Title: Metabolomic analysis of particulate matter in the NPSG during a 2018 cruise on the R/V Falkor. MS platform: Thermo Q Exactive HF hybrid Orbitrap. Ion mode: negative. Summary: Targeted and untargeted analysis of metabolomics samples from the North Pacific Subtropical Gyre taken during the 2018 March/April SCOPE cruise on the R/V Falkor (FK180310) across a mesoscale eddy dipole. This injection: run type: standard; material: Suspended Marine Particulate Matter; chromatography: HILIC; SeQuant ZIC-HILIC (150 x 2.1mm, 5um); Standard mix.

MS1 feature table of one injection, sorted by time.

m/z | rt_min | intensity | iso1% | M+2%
119.060 | 17.91 | 1.2e5 | - | -
176.082 | 17.91 | 1.2e5 | - | -
61.017 | 17.94 | 4.8e5 | - | -
60.870 | 17.94 | 4.4e5 | - | -
166.054 | 17.97 | 1.2e5 | - | -
157.015 | 17.97 | 1.2e5 | - | -
146.024 | 17.99 | 1.0e5 | - | -
225.089 | 18.00 | 1.5e5 | - | -
143.036 | 18.00 | 1.0e5 | - | -
227.269 | 18.02 | 1.8e5 | - | -
60.869 | 18.05 | 5.8e5 | - | -
210.078 | 18.05 | 2.7e5 | - | -
203.057 | 18.05 | 1.6e5 | - | -
200.058 | 18.05 | 1.6e5 | - | -
117.019 | 18.05 | 1.5e5 | - | -
158.046 | 18.05 | 1.5e5 | - | -
162.030 | 18.05 | 1.3e5 | - | -
199.062 | 18.05 | 1.2e5 | - | -
146.054 | 18.05 | 1.1e5 | - | -
220.084 | 18.05 | 1.1e5 | - | -
151.062 | 18.05 | 1.1e5 | - | -
66.009 | 18.06 | 6.8e5 | - | -
108.056 | 18.06 | 1.6e5 | - | -
127.050 | 18.06 | 1.4e5 | - | -
156.942 | 18.06 | 1.1e5 | - | -
108.019 | 18.08 | 5.6e5 | - | -
111.019 | 18.08 | 3.9e5 | - | -
164.046 | 18.08 | 3.3e5 | - | -
161.046 | 18.08 | 3.2e5 | - | -
139.050 | 18.08 | 2.8e5 | - | -
94.004 | 18.08 | 2.5e5 | - | -
138.030 | 18.08 | 2.3e5 | - | -
108.039 | 18.08 | 1.9e5 | - | -
160.062 | 18.08 | 1.9e5 | - | -
203.093 | 18.08 | 1.8e5 | - | -
184.062 | 18.08 | 1.7e5 | - | -
176.046 | 18.08 | 1.4e5 | - | -
92.032 | 18.08 | 1.3e5 | - | -
110.024 | 18.08 | 1.3e5 | - | -
154.061 | 18.08 | 1.2e5 | - | -
232.084 | 18.08 | 1.1e5 | - | -
196.062 | 18.08 | 1.1e5 | - | -
130.040 | 18.10 | 7.5e5 | - | -
157.051 | 18.10 | 7.1e5 | - | -
160.051 | 18.10 | 3.6e5 | - | -
187.062 | 18.10 | 3.0e5 | - | -
116.024 | 18.10 | 2.8e5 | - | -
89.013 | 18.10 | 2.8e5 | - | -
158.035 | 18.10 | 1.6e5 | - | -
172.051 | 18.10 | 1.4e5 | - | -
142.040 | 18.10 | 1.2e5 | - | -
241.085 | 18.10 | 1.1e5 | - | -
204.089 | 18.10 | 1.1e5 | - | -
174.078 | 18.10 | 1.0e5 | - | -
176.057 | 18.10 | 1.0e5 | - | -
214.080 | 18.11 | 1.6e5 | - | -
123.901 | 18.11 | 1.1e5 | - | -
112.039 | 18.13 | 9.8e4 | - | -
165.078 | 18.14 | 2.0e5 | - | -
137.046 | 18.14 | 1.3e5 | - | -
60.967 | 18.17 | 3.5e5 | - | -
310.898 | 18.17 | 1.0e5 | - | -
150.959 | 18.19 | 1.3e5 | - | -
127.039 | 18.19 | 1.0e5 | - | -
135.982 | 18.20 | 1.1e5 | - | -
61.017 | 18.22 | 3.2e5 | - | -
129.091 | 18.22 | 1.2e5 | - | -
135.970 | 18.23 | 1.0e5 | - | -
60.974 | 18.25 | 1.5e5 | - | -
61.009 | 18.25 | 1.4e5 | - | -
61.027 | 18.26 | 2.9e5 | - | -
85.028 | 18.26 | 1.2e5 | - | -
112.039 | 18.26 | 1.1e5 | - | -
60.947 | 18.28 | 2.0e5 | - | -
107.037 | 18.29 | 1.3e5 | - | -
60.967 | 18.31 | 3.3e5 | - | -
174.941 | 18.31 | 1.2e5 | - | -
99.044 | 18.31 | 1.2e5 | - | -
119.060 | 18.31 | 1.2e5 | - | -
243.100 | 18.31 | 1.1e5 | - | -
65.997 | 18.32 | 5.6e5 | - | -
60.957 | 18.32 | 2.6e5 | - | -
101.023 | 18.32 | 1.4e5 | - | -
84.008 | 18.32 | 1.2e5 | - | -
154.061 | 18.32 | 1.0e5 | - | -
66.009 | 18.34 | 7.1e5 | - | -
204.089 | 18.34 | 1.7e5 | - | -
137.046 | 18.34 | 1.6e5 | - | -
193.073 | 18.34 | 1.5e5 | - | -
76.969 | 18.34 | 1.4e5 | - | -
104.024 | 18.34 | 1.3e5 | - | -
60.957 | 18.35 | 2.5e5 | - | -
149.994 | 18.35 | 1.3e5 | - | -
136.948 | 18.37 | 1.0e5 | - | -
60.870 | 18.39 | 6.1e5 | - | -
216.089 | 18.39 | 2.5e5 | - | -
116.933 | 18.39 | 1.6e5 | - | -
174.078 | 18.39 | 1.3e5 | - | -
92.049 | 18.39 | 1.2e5 | - | -
146.054 | 18.39 | 1.2e5 | - | -
210.078 | 18.39 | 1.1e5 | - | -
171.138 | 18.42 | 1.6e5 | - | -
89.013 | 18.42 | 1.6e5 | - | -
191.093 | 18.42 | 1.5e5 | - | -
160.062 | 18.42 | 1.4e5 | - | -
149.054 | 18.42 | 9.9e4 | - | -
311.897 | 18.43 | 1.4e5 | - | -
150.959 | 18.43 | 9.9e4 | - | -
249.971 | 18.45 | 1.4e5 | - | -
61.009 | 18.46 | 1.7e5 | - | -
94.004 | 18.48 | 2.4e5 | - | -
151.062 | 18.48 | 1.1e5 | - | -
158.046 | 18.48 | 1.1e5 | - | -
105.959 | 18.49 | 1.0e5 | - | -
98.035 | 18.51 | 2.0e5 | - | -
227.269 | 18.51 | 1.9e5 | - | -
60.978 | 18.51 | 1.5e5 | - | -
117.019 | 18.52 | 1.1e5 | - | -
72.992 | 18.54 | 1.1e5 | - | -
200.094 | 18.54 | 1.1e5 | - | -
220.945 | 18.57 | 1.3e5 | - | -
96.959 | 18.61 | 4.5e5 | - | -
135.019 | 18.61 | 1.7e5 | - | -
112.039 | 18.61 | 1.4e5 | - | -
157.015 | 18.61 | 1.1e5 | - | -
61.017 | 18.64 | 4.0e5 | - | -
60.967 | 18.64 | 3.2e5 | - | -
101.023 | 18.64 | 1.4e5 | - | -
169.051 | 18.66 | 1.2e5 | - | -
217.073 | 18.67 | 1.4e5 | - | -
136.948 | 18.67 | 1.0e5 | - | -
76.003 | 18.69 | 1.5e5 | - | -
60.870 | 18.71 | 4.7e5 | - | -
149.962 | 18.71 | 1.0e5 | - | -
61.006 | 18.74 | 1.6e5 | - | -
61.017 | 18.75 | 3.8e5 | - | -
60.967 | 18.75 | 3.7e5 | - | -
129.091 | 18.75 | 1.6e5 | - | -
60.974 | 18.77 | 1.7e5 | - | -
189.078 | 18.78 | 7.2e5 | - | -
121.040 | 18.78 | 7.0e5 | - | -
82.040 | 18.78 | 7.0e5 | - | -
162.067 | 18.78 | 6.8e5 | - | -
90.009 | 18.78 | 6.7e5 | - | -
147.067 | 18.78 | 6.5e5 | - | -
125.035 | 18.78 | 6.5e5 | - | -
186.078 | 18.78 | 6.4e5 | - | -
160.051 | 18.78 | 6.3e5 | - | -
93.008 | 18.78 | 6.0e5 | - | -
99.019 | 18.78 | 5.8e5 | - | -
149.046 | 18.78 | 5.6e5 | - | -
119.024 | 18.78 | 5.6e5 | - | -
177.078 | 18.78 | 5.5e5 | - | -
161.046 | 18.78 | 5.5e5 | - | -
187.062 | 18.78 | 5.2e5 | - | -
144.056 | 18.78 | 5.1e5 | - | -
173.046 | 18.78 | 5.1e5 | - | -
137.035 | 18.78 | 5.0e5 | - | -
111.055 | 18.78 | 5.0e5 | - | -
164.046 | 18.78 | 4.9e5 | - | -
191.057 | 18.78 | 4.7e5 | - | -
202.073 | 18.78 | 4.6e5 | - | -
111.019 | 18.78 | 4.6e5 | - | -
152.046 | 18.78 | 4.4e5 | - | -
116.024 | 18.78 | 4.3e5 | - | -
135.055 | 18.78 | 4.1e5 | - | -
173.083 | 18.78 | 4.1e5 | - | -
216.089 | 18.78 | 4.0e5 | - | -
166.062 | 18.78 | 3.8e5 | - | -
69.008 | 18.78 | 3.8e5 | - | -
94.004 | 18.78 | 3.7e5 | - | -
172.062 | 18.78 | 3.6e5 | - | -
198.078 | 18.78 | 3.6e5 | - | -
96.008 | 18.78 | 3.6e5 | - | -
150.030 | 18.78 | 3.5e5 | - | -
184.062 | 18.78 | 3.5e5 | - | -
140.046 | 18.78 | 3.5e5 | - | -
113.035 | 18.78 | 3.4e5 | - | -
201.078 | 18.78 | 3.4e5 | - | -
190.073 | 18.78 | 3.4e5 | - | -
134.071 | 18.78 | 3.4e5 | - | -
133.040 | 18.78 | 3.4e5 | - | -
89.013 | 18.78 | 3.2e5 | - | -
205.072 | 18.78 | 3.2e5 | - | -
178.062 | 18.78 | 3.1e5 | - | -
120.019 | 18.78 | 3.1e5 | - | -
174.067 | 18.78 | 3.0e5 | - | -
156.056 | 18.78 | 2.9e5 | - | -
228.089 | 18.78 | 2.9e5 | - | -
135.030 | 18.78 | 2.8e5 | - | -
67.029 | 18.78 | 2.8e5 | - | -
210.078 | 18.78 | 2.7e5 | - | -
160.062 | 18.78 | 2.6e5 | - | -
179.057 | 18.78 | 2.5e5 | - | -
164.082 | 18.78 | 2.5e5 | - | -
188.057 | 18.78 | 2.5e5 | - | -
108.056 | 18.78 | 2.4e5 | - | -
176.046 | 18.78 | 2.4e5 | - | -
158.035 | 18.78 | 2.4e5 | - | -
185.082 | 18.78 | 2.4e5 | - | -
